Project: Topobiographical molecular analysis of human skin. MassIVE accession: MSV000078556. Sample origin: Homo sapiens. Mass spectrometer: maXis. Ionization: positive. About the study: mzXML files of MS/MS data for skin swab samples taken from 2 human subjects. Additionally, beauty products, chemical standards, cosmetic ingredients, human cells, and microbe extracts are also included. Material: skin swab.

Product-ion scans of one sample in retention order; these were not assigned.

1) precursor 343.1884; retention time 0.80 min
* 105.033 52
* 106.040 5
* 110.071 6
* 115.075 5
* 162.057 6
* 163.076 100
* 164.077 22
* 181.073 4
* 213.159 5
* 247.121 6
* 249.078 6
* 253.186 5
* 261.031 5
* 262.015 4
* 272.165 8
* 273.177 4
* 283.090 5
* 287.014 6
* 301.025 5
* 304.939 4
* 327.196 4
* 341.262 4

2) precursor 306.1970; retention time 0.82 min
* 102.052 10
* 103.055 12
* 123.004 8
* 129.067 21
* 130.071 7
* 132.102 24
* 134.945 7
* 147.077 67
* 147.098 7
* 148.079 8
* 157.061 17
* 173.130 11
* 175.071 100
* 179.000 7
* 201.122 10
* 219.133 61
* 220.133 19
* 229.114 9
* 270.144 10
* 288.149 16
* 289.163 10
* 304.099 7

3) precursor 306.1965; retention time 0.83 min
* 102.055 15
* 113.060 6
* 129.065 19
* 132.102 31
* 134.094 6
* 137.032 7
* 147.077 100
* 148.081 10
* 156.037 7
* 173.129 11
* 175.072 73
* 196.990 6
* 201.119 14
* 219.134 87
* 220.133 10
* 229.119 15
* 240.018 7
* 243.152 8
* 267.239 7
* 288.156 18
* 289.161 10
* 304.300 8

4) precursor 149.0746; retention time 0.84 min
* 87.017 22
* 105.034 100
* 106.035 33
* 106.054 18
* 109.064 21
* 113.062 19
* 121.029 21

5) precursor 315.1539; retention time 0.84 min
* 98.063 4
* 105.034 33
* 106.036 6
* 124.043 5
* 136.075 4
* 148.889 4
* 149.059 100
* 150.062 14
* 171.987 4
* 203.037 4
* 203.114 5
* 254.141 4
* 295.135 5
* 313.110 4

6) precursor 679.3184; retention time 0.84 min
* 105.037 6
* 225.115 4
* 239.830 4
* 243.958 4
* 337.062 5
* 337.106 63
* 338.106 12
* 339.121 4
* 365.137 100
* 366.141 19
* 367.143 11
* 421.103 4
* 440.935 4
* 472.508 4
* 545.067 4
* 549.183 5
* 621.230 5

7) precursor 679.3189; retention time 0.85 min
* 134.067 3
* 152.059 3
* 187.037 3
* 203.069 3
* 285.098 4
* 311.122 3
* 337.105 57
* 337.230 3
* 338.108 18
* 339.108 5
* 352.123 3
* 358.912 3
* 364.854 4
* 365.136 100
* 365.754 3
* 366.136 30
* 367.148 6
* 371.005 3
* 443.967 3
* 467.091 3
* 483.470 3
* 485.549 4

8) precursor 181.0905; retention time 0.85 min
* 97.967 9
* 104.044 14
* 117.957 19
* 118.967 15
* 122.060 11
* 123.038 11
* 132.083 17
* 138.066 100
* 140.046 15
* 141.960 16
* 147.046 14
* 153.960 17
* 158.971 14
* 159.968 14
* 161.056 14
* 163.053 15
* 165.090 15
* 167.063 18
* 170.055 13
* 170.099 14
* 179.096 17

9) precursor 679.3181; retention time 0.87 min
* 105.036 5
* 175.928 5
* 261.112 4
* 336.092 5
* 337.104 55
* 338.067 5
* 338.103 20
* 339.105 7
* 365.135 100
* 366.136 30
* 367.144 12
* 369.154 4
* 386.074 6
* 403.015 5
* 413.937 4
* 467.117 4
* 498.927 4
* 567.040 4
* 573.820 5
* 595.132 4
* 604.134 5
* 662.093 4

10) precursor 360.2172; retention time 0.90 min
* 105.033 26
* 106.039 5
* 124.047 2
* 141.022 2
* 151.012 3
* 163.076 100
* 164.078 15
* 227.177 2
* 230.077 3
* 256.080 2
* 281.087 3
* 296.109 2
* 299.161 2
* 299.189 3
* 303.143 2
* 312.122 2
* 320.157 2
* 331.233 3

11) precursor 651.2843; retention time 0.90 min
* 192.076 5
* 271.022 4
* 279.120 5
* 288.167 5
* 309.095 4
* 334.158 7
* 336.967 4
* 337.105 100
* 337.345 3
* 338.110 19
* 339.044 4
* 339.105 12
* 365.139 5
* 497.033 5
* 497.095 4
* 539.608 4
* 561.138 5

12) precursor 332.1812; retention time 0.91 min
* 105.033 30
* 106.037 3
* 107.041 4
* 132.115 3
* 149.060 100
* 149.095 3
* 150.061 19
* 151.068 3
* 151.095 3
* 157.078 3
* 158.118 3
* 167.069 3
* 171.060 3
* 185.011 4
* 193.042 3
* 197.945 4
* 199.088 4
* 203.069 5
* 219.127 3
* 243.130 3
* 254.095 3
* 285.057 3

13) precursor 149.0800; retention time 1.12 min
* 95.090 28
* 105.033 100
* 105.067 24
* 106.037 72
* 107.084 22
* 132.005 15
* 146.018 23
* 147.080 26
* 147.116 22

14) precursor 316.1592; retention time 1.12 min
* 105.034 22
* 106.037 3
* 149.059 100
* 150.064 13
* 151.063 5
* 161.049 4
* 183.971 6
* 197.132 5
* 211.056 6
* 221.085 5
* 232.095 6
* 239.070 4
* 239.156 5
* 241.113 5
* 241.218 6
* 243.142 5
* 256.076 7
* 261.022 5
* 273.884 5
* 275.152 5
* 297.035 4

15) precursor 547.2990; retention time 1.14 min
* 115.051 8
* 118.064 7
* 119.069 7
* 141.998 7
* 144.043 7
* 144.082 22
* 146.061 53
* 147.061 13
* 159.091 14
* 170.063 8
* 188.070 67
* 190.078 8
* 205.098 100
* 206.103 12
* 207.109 14
* 208.111 8
* 303.891 8
* 337.104 48
* 338.106 12
* 348.072 9
* 359.044 8
* 365.136 27

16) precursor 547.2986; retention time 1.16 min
* 86.011 7
* 117.060 5
* 118.066 19
* 131.070 5
* 144.055 5
* 144.080 18
* 146.059 55
* 147.066 6
* 159.090 13
* 170.060 5
* 188.070 100
* 189.078 18
* 205.097 100
* 206.099 27
* 207.100 9
* 233.077 8
* 328.179 5
* 337.104 19
* 338.112 8
* 365.139 7
* 407.141 7
* 544.742 6

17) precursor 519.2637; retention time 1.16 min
* 118.066 25
* 132.083 6
* 133.081 6
* 142.066 9
* 143.071 5
* 144.048 6
* 144.078 19
* 146.060 40
* 147.064 11
* 159.092 17
* 170.059 8
* 171.059 7
* 188.070 100
* 189.072 13
* 190.075 13
* 205.096 91
* 206.100 16
* 235.054 6
* 337.102 10
* 428.075 6
* 507.566 6
* 512.091 6

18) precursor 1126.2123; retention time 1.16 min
* 118.066 8
* 144.081 6
* 146.060 17
* 159.086 6
* 188.071 100
* 189.074 11
* 199.121 6
* 205.096 98
* 206.102 15
* 252.096 7
* 523.933 7
* 534.076 7
* 616.052 8
* 677.971 7
* 714.792 7
* 819.223 7
* 888.139 6
* 890.759 6
* 922.013 66
* 922.996 13
* 928.256 8
* 1030.313 6

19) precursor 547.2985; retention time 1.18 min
* 117.062 5
* 118.066 9
* 132.081 8
* 144.079 11
* 145.083 5
* 146.060 38
* 159.094 5
* 188.071 94
* 189.075 14
* 190.076 6
* 205.098 100
* 206.100 20
* 228.030 5
* 237.049 5
* 304.151 5
* 337.104 26
* 414.264 5
* 417.118 5
* 417.151 5
* 449.931 5
* 526.987 8
* 544.274 5

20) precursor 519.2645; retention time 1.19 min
* 105.034 5
* 115.053 4
* 118.065 14
* 119.071 4
* 130.067 6
* 132.082 14
* 144.082 6
* 145.088 5
* 146.062 37
* 170.060 5
* 188.071 75
* 189.070 15
* 205.098 100
* 206.101 23
* 207.069 5
* 233.113 5
* 317.030 5
* 337.104 13
* 365.128 6
* 373.110 5
* 416.132 5
* 484.844 5

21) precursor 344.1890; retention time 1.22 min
* 105.033 47
* 106.043 3
* 120.076 3
* 163.075 100
* 164.081 12
* 175.032 4
* 179.053 3
* 212.033 4
* 222.928 4
* 226.953 4
* 228.105 4
* 239.129 4
* 254.853 3
* 255.031 4
* 265.088 3
* 303.981 4
* 305.050 3
* 314.127 5
* 315.044 4
* 318.047 3
* 327.099 5

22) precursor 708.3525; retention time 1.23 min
* 205.105 5
* 243.108 4
* 289.069 6
* 297.057 5
* 299.055 6
* 307.085 7
* 336.001 6
* 341.023 6
* 362.681 8
* 365.135 100
* 366.138 25
* 367.141 8
* 369.117 8
* 370.117 5
* 398.260 6
* 501.471 7
* 503.865 6
* 617.188 14

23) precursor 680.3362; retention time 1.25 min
* 105.032 4
* 110.059 4
* 167.074 7
* 188.066 4
* 320.908 4
* 337.105 62
* 338.112 13
* 339.116 4
* 340.256 4
* 365.136 100
* 366.140 42
* 367.146 6
* 369.054 4
* 369.106 5
* 370.128 4
* 483.129 4
* 521.179 5
* 590.017 5
* 610.739 4
* 678.001 4

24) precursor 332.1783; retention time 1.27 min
* 105.034 23
* 106.037 5
* 147.068 5
* 149.060 100
* 150.063 16
* 151.066 7
* 159.087 5
* 175.056 5
* 181.017 6
* 203.145 5
* 221.044 5
* 225.160 5
* 227.175 5
* 235.057 5
* 254.060 5
* 258.085 5
* 260.155 6
* 265.081 5
* 287.945 6
* 289.062 5
* 296.187 5
* 317.062 5

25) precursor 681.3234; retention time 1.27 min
* 242.913 4
* 268.941 4
* 279.007 4
* 306.834 3
* 337.104 44
* 338.110 8
* 339.109 6
* 365.087 4
* 365.135 100
* 366.136 23
* 367.141 2
* 369.119 4
* 453.150 3
* 471.139 4
* 485.930 3
* 497.534 3
* 565.015 4

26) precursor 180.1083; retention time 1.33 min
* 105.032 16
* 125.097 18
* 127.016 22
* 141.957 26
* 143.106 70
* 151.925 23
* 155.034 15
* 155.070 17
* 159.084 22
* 159.970 20
* 171.037 21
* 171.084 100

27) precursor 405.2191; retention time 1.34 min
* 118.998 6
* 127.005 10
* 180.086 6
* 183.099 6
* 199.064 15
* 217.075 27
* 219.068 7
* 227.059 8
* 245.069 100
* 246.076 8
* 247.127 6
* 253.060 6
* 255.072 6
* 263.080 35
* 264.088 7
* 294.162 7
* 306.152 7
* 315.080 6
* 325.099 8
* 342.163 7
* 357.227 7
* 359.174 63

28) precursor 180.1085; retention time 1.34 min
* 87.878 23
* 97.961 21
* 106.027 21
* 111.010 21
* 112.077 21
* 118.043 23
* 121.032 22
* 125.098 46
* 126.098 47
* 129.021 25
* 137.029 22
* 141.959 66
* 143.109 74
* 144.111 25
* 145.956 22
* 147.032 21
* 147.051 21
* 159.968 23
* 162.080 28
* 165.057 22
* 171.083 100
* 175.025 24

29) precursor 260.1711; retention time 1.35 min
* 103.057 10
* 107.051 11
* 108.092 11
* 118.046 14
* 125.094 13
* 132.102 10
* 133.019 11
* 141.017 12
* 143.106 31
* 162.082 11
* 169.038 14
* 171.128 12
* 172.089 22
* 180.091 100
* 182.087 12
* 199.037 11
* 199.064 21
* 209.117 13
* 217.074 17
* 242.164 11
* 243.029 36
* 258.259 16

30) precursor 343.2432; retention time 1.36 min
* 105.033 18
* 107.038 2
* 115.051 1
* 142.117 1
* 149.058 1
* 163.076 49
* 164.078 6
* 180.095 1
* 183.034 1
* 183.099 100
* 184.102 12
* 203.086 1
* 212.094 1
* 215.084 1
* 268.169 1
* 284.098 1
* 287.108 2
* 303.292 1
* 307.174 2
* 309.171 2
* 328.042 1
* 341.270 1

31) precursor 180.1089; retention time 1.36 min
* 96.966 28
* 100.032 27
* 105.032 22
* 107.088 22
* 124.048 31
* 126.100 21
* 138.002 25
* 140.048 21
* 141.960 25
* 143.107 76
* 144.067 24
* 145.017 20
* 159.032 39
* 159.966 25
* 161.094 22
* 163.134 22
* 168.092 28
* 169.040 34
* 170.073 26
* 171.085 100
* 176.081 26
* 178.084 22

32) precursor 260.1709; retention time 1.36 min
* 97.068 8
* 100.034 8
* 100.975 8
* 143.108 44
* 144.057 8
* 171.082 24
* 179.027 9
* 180.091 100
* 181.058 18
* 182.016 8
* 182.091 9
* 197.012 8
* 199.018 8
* 199.062 8
* 207.134 9
* 218.084 8
* 223.034 11
* 231.235 8
* 236.031 8
* 243.033 17
* 258.166 11
* 258.245 19

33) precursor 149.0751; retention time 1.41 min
* 93.069 13
* 96.960 13
* 100.040 14
* 105.033 100
* 107.084 13
* 109.008 13
* 109.040 14
* 112.952 13
* 116.041 25
* 118.046 42
* 121.030 13
* 123.083 22
* 127.045 11
* 132.000 14
* 139.017 13
* 147.080 16
* 147.114 13

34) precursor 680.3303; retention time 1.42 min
* 117.071 5
* 144.994 5
* 197.012 5
* 211.053 5
* 243.086 7
* 247.014 7
* 272.963 7
* 337.105 60
* 338.107 25
* 339.111 13
* 365.138 100
* 366.141 30
* 366.861 5
* 367.144 14
* 369.066 6
* 408.976 7
* 412.150 6
* 442.138 6
* 523.092 5
* 587.011 5
* 637.539 6
* 668.966 6

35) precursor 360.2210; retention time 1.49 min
* 105.033 28
* 112.922 4
* 125.023 6
* 130.066 4
* 140.047 7
* 145.047 5
* 155.069 11
* 163.075 100
* 164.079 11
* 181.046 4
* 181.065 4
* 198.076 5
* 199.060 12
* 199.093 4
* 202.050 5
* 217.083 4
* 230.115 5
* 233.029 6
* 245.078 6
* 276.142 4
* 310.116 4
* 320.684 5

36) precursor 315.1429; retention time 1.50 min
* 105.034 53
* 147.118 5
* 149.060 100
* 150.063 21
* 151.068 5
* 152.067 5
* 155.033 5
* 170.076 5
* 245.196 6
* 275.086 5
* 287.125 6
* 297.061 5
* 313.085 6

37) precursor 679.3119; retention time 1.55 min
* 164.086 4
* 213.146 4
* 236.082 4
* 244.061 4
* 291.070 4
* 337.104 56
* 338.102 14
* 363.177 4
* 365.136 100
* 366.138 37
* 367.139 16
* 369.012 4
* 374.078 4
* 381.133 4
* 389.061 5
* 411.134 4
* 422.111 4
* 424.099 4
* 479.069 4
* 485.085 4
* 487.562 5
* 508.077 4

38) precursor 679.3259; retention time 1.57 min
* 149.066 6
* 180.974 6
* 217.054 4
* 243.062 6
* 245.046 5
* 323.063 6
* 337.103 57
* 338.106 20
* 344.284 6
* 347.101 5
* 351.038 5
* 359.010 6
* 365.135 100
* 366.137 39
* 367.144 9
* 383.088 6
* 388.983 6
* 410.506 5
* 415.139 6
* 488.990 4
* 491.711 6
* 622.797 5

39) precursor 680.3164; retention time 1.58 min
* 221.109 5
* 241.079 7
* 259.047 6
* 331.012 5
* 335.176 8
* 336.988 6
* 337.103 67
* 337.154 8
* 338.109 15
* 339.108 6
* 349.044 6
* 365.135 100
* 366.140 19
* 367.136 9
* 415.171 5
* 443.079 5
* 593.121 5
* 633.035 5

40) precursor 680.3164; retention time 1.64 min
* 105.032 5
* 110.071 4
* 137.027 5
* 163.079 4
* 229.082 4
* 262.041 4
* 273.111 4
* 322.031 5
* 337.106 45
* 338.109 13
* 343.208 3
* 365.135 100
* 366.136 17
* 367.135 3
* 380.939 3
* 420.132 4
* 515.065 3
* 532.552 4
* 572.117 4
* 598.985 3
* 632.440 3

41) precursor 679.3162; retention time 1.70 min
* 105.032 5
* 227.055 4
* 267.112 4
* 294.199 5
* 337.104 62
* 338.108 10
* 339.111 7
* 343.016 4
* 351.064 5
* 365.074 4
* 365.136 100
* 366.140 31
* 367.141 10
* 368.140 4
* 405.466 5
* 421.152 4
* 459.090 5
* 468.002 5
* 486.548 5
* 546.995 5
* 593.155 4
* 652.561 5

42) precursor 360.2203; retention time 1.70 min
* 91.054 4
* 105.033 42
* 126.980 4
* 155.008 5
* 163.075 100
* 164.077 14
* 200.065 4
* 201.045 5
* 202.986 5
* 229.045 4
* 230.996 4
* 250.083 4
* 281.170 4
* 295.186 4
* 301.860 4
* 313.022 4
* 343.102 4
* 343.152 11
* 344.156 9
* 344.656 5
* 345.146 4
* 357.798 4

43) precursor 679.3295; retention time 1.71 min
* 168.010 4
* 180.955 4
* 238.993 4
* 247.080 5
* 262.949 4
* 291.050 6
* 334.861 4
* 337.104 81
* 338.107 9
* 339.109 7
* 363.093 4
* 365.136 100
* 366.138 24
* 367.145 8
* 500.127 4
* 531.098 4
* 533.106 4
* 560.850 5
* 575.493 5
* 592.283 5
* 653.587 4
* 672.153 4

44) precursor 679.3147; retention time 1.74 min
* 139.045 4
* 167.120 4
* 172.039 4
* 245.012 3
* 254.022 4
* 258.072 3
* 318.030 4
* 337.105 48
* 337.172 4
* 338.106 10
* 341.111 4
* 363.124 4
* 365.136 100
* 366.139 33
* 367.147 7
* 405.434 5
* 516.076 4
* 518.994 4
* 544.125 5
* 572.887 4

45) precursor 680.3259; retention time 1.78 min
* 164.075 3
* 168.932 3
* 186.089 3
* 219.009 3
* 273.999 4
* 302.818 4
* 337.105 38
* 338.105 12
* 339.106 3
* 352.149 3
* 365.136 100
* 365.182 6
* 366.138 14
* 367.140 9
* 400.083 4
* 468.997 3
* 497.587 4
* 506.130 3
* 524.999 4
* 550.101 3
* 621.517 4
* 645.940 4

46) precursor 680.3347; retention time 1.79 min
* 176.054 4
* 289.072 4
* 303.032 4
* 323.170 4
* 323.660 5
* 332.218 4
* 337.104 64
* 338.106 9
* 339.102 8
* 349.048 4
* 365.136 100
* 366.136 21
* 366.264 4
* 413.055 4
* 496.527 4
* 513.089 4
* 524.552 4
* 553.159 4
* 581.178 4
* 585.774 4
* 608.859 4
* 638.684 5

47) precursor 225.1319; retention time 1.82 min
* 97.987 19
* 100.113 26
* 103.051 23
* 106.039 19
* 123.044 19
* 127.113 26
* 135.081 19
* 142.981 21
* 149.063 35
* 152.072 20
* 159.968 19
* 163.946 19
* 177.056 21
* 181.167 24
* 182.987 19
* 189.122 19
* 192.101 22
* 207.102 60
* 209.111 20
* 209.162 22
* 212.987 19
* 223.096 100

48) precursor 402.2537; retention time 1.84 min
* 103.059 6
* 110.071 35
* 111.073 6
* 120.078 6
* 145.081 6
* 164.121 7
* 205.083 13
* 209.141 21
* 219.065 6
* 237.134 100
* 238.134 20
* 239.147 7
* 243.136 6
* 255.088 6
* 255.142 6
* 262.170 6
* 301.867 6
* 304.009 6
* 314.131 6
* 315.080 6
* 321.118 6
* 381.211 6

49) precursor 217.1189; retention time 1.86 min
* 91.056 6
* 105.037 6
* 115.055 8
* 121.095 7
* 127.056 10
* 128.053 10
* 129.052 7
* 137.027 5
* 137.055 6
* 143.072 17
* 144.081 100
* 145.082 18
* 156.079 5
* 159.087 5
* 168.067 5
* 171.090 11
* 173.107 5
* 176.933 5
* 179.086 6
* 193.940 5
* 215.023 6
* 215.093 7

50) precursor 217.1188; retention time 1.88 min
* 79.938 3
* 91.054 4
* 105.035 7
* 115.056 6
* 116.058 4
* 119.050 3
* 127.056 6
* 128.050 5
* 143.072 7
* 144.080 100
* 144.820 4
* 145.082 13
* 155.063 6
* 167.048 3
* 169.069 4
* 172.130 4
* 173.107 5
* 179.109 4
* 181.083 4
* 191.066 4
* 196.008 4
* 198.987 4

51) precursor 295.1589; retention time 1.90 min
* 109.100 9
* 119.048 5
* 119.093 6
* 120.081 57
* 121.083 8
* 149.134 5
* 154.123 6
* 156.985 5
* 166.086 100
* 167.088 11
* 178.926 5
* 186.091 8
* 191.115 6
* 196.992 6
* 204.096 6
* 207.982 5
* 209.062 6
* 232.097 18
* 257.243 9
* 275.257 13
* 277.121 7
* 278.101 21

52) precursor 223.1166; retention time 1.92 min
* 106.041 55
* 107.090 48
* 116.064 69
* 121.058 76
* 135.077 50
* 143.955 45
* 149.018 60
* 149.044 52
* 158.003 48
* 160.054 50
* 161.013 48
* 175.004 60
* 176.974 69
* 180.085 45
* 182.972 48
* 205.095 62
* 207.102 100
* 208.097 48
* 209.039 45
* 210.984 55
* 212.059 60
* 221.096 43

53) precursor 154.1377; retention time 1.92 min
* 85.020 55
* 94.024 45
* 95.048 67
* 98.061 100
* 113.057 52
* 115.970 45
* 122.060 52
* 123.022 48
* 123.075 50
* 126.097 50
* 127.039 69
* 140.034 31
* 143.000 60
* 145.026 55
* 152.107 60

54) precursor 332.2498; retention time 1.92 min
* 105.034 33
* 121.100 6
* 135.105 6
* 136.077 6
* 149.060 100
* 149.086 7
* 150.062 33
* 154.054 6
* 174.095 7
* 189.095 8
* 199.180 22
* 209.045 7
* 218.042 7
* 227.173 11
* 243.071 6
* 247.027 6
* 252.080 6
* 278.155 7
* 290.111 7
* 299.158 6
* 309.686 6
* 314.211 7

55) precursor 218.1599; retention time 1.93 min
* 98.077 8
* 98.973 9
* 99.041 13
* 107.082 8
* 115.056 13
* 121.098 8
* 123.081 15
* 127.075 8
* 128.063 8
* 130.936 8
* 131.088 8
* 141.102 8
* 144.081 9
* 155.106 8
* 160.029 12
* 165.027 8
* 165.090 14
* 169.053 9
* 181.124 9
* 183.101 100
* 184.105 32
* 215.017 9

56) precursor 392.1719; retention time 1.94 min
* 123.044 12
* 131.063 4
* 135.048 4
* 139.085 4
* 147.044 6
* 151.039 24
* 161.063 5
* 163.034 5
* 165.056 4
* 166.052 4
* 168.054 4
* 193.084 4
* 198.065 4
* 207.112 4
* 208.034 4
* 223.093 5
* 275.053 4
* 303.088 100
* 304.085 13
* 316.136 4
* 367.170 4
* 390.132 4

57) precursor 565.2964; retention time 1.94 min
* 151.044 4
* 167.048 6
* 175.117 5
* 185.025 6
* 217.136 4
* 225.112 11
* 226.118 4
* 235.060 5
* 243.123 5
* 248.097 5
* 310.095 5
* 327.045 5
* 337.103 9
* 342.107 5
* 365.134 100
* 366.138 35
* 367.144 5
* 413.896 5
* 447.144 5
* 486.562 5
* 498.506 6
* 539.341 4

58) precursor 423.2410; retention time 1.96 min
* 123.043 23
* 124.046 6
* 139.039 41
* 140.042 3
* 147.043 8
* 151.038 3
* 161.061 4
* 163.035 5
* 165.055 10
* 166.057 4
* 189.053 3
* 207.066 4
* 223.094 17
* 224.096 4
* 225.112 8
* 226.111 5
* 242.117 3
* 271.076 4
* 273.074 5
* 291.086 100
* 292.092 13
* 293.087 3

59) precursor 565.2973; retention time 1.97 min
* 110.069 7
* 114.072 7
* 128.018 8
* 207.032 7
* 225.112 24
* 226.115 7
* 233.068 7
* 245.106 7
* 251.093 7
* 339.142 8
* 349.104 8
* 357.666 8
* 365.137 100
* 366.137 48
* 367.142 9
* 456.220 8
* 479.052 8
* 480.088 8
* 500.901 7
* 552.019 7
* 558.583 7
* 563.254 8

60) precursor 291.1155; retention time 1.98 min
* 103.057 5
* 115.054 16
* 119.048 14
* 123.044 44
* 124.047 7
* 127.043 6
* 135.043 6
* 139.039 100
* 140.043 16
* 143.047 8
* 147.044 26
* 161.057 5
* 163.040 7
* 165.055 33
* 166.056 8
* 169.052 8
* 181.044 6
* 189.021 5
* 207.065 38
* 240.052 8
* 249.087 7
* 273.078 9

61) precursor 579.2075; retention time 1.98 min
* 123.043 22
* 127.039 16
* 147.047 19
* 159.049 14
* 163.043 19
* 191.036 17
* 197.059 16
* 229.048 22
* 247.057 25
* 257.040 14
* 259.060 18
* 271.057 35
* 275.053 15
* 287.053 27
* 289.071 100
* 290.070 21
* 291.085 50
* 301.071 24
* 303.087 19
* 409.088 40
* 410.093 21
* 427.103 62

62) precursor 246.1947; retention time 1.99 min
* 114.094 12
* 124.990 11
* 129.079 19
* 132.051 11
* 143.062 11
* 144.100 12
* 146.107 13
* 162.105 10
* 163.071 11
* 170.055 12
* 174.021 12
* 181.124 10
* 184.106 11
* 187.097 100
* 188.100 21
* 189.106 9
* 192.030 13
* 201.118 18
* 209.010 10
* 219.009 11
* 229.220 15
* 244.135 12

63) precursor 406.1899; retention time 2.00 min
* 95.051 8
* 104.071 18
* 105.071 5
* 110.071 5
* 123.044 22
* 139.037 10
* 147.045 9
* 151.040 18
* 159.062 5
* 161.062 6
* 163.041 5
* 187.069 5
* 206.092 5
* 227.073 5
* 227.100 8
* 273.081 5
* 297.068 5
* 303.087 100
* 304.090 33
* 361.709 5
* 368.711 5
* 404.294 6
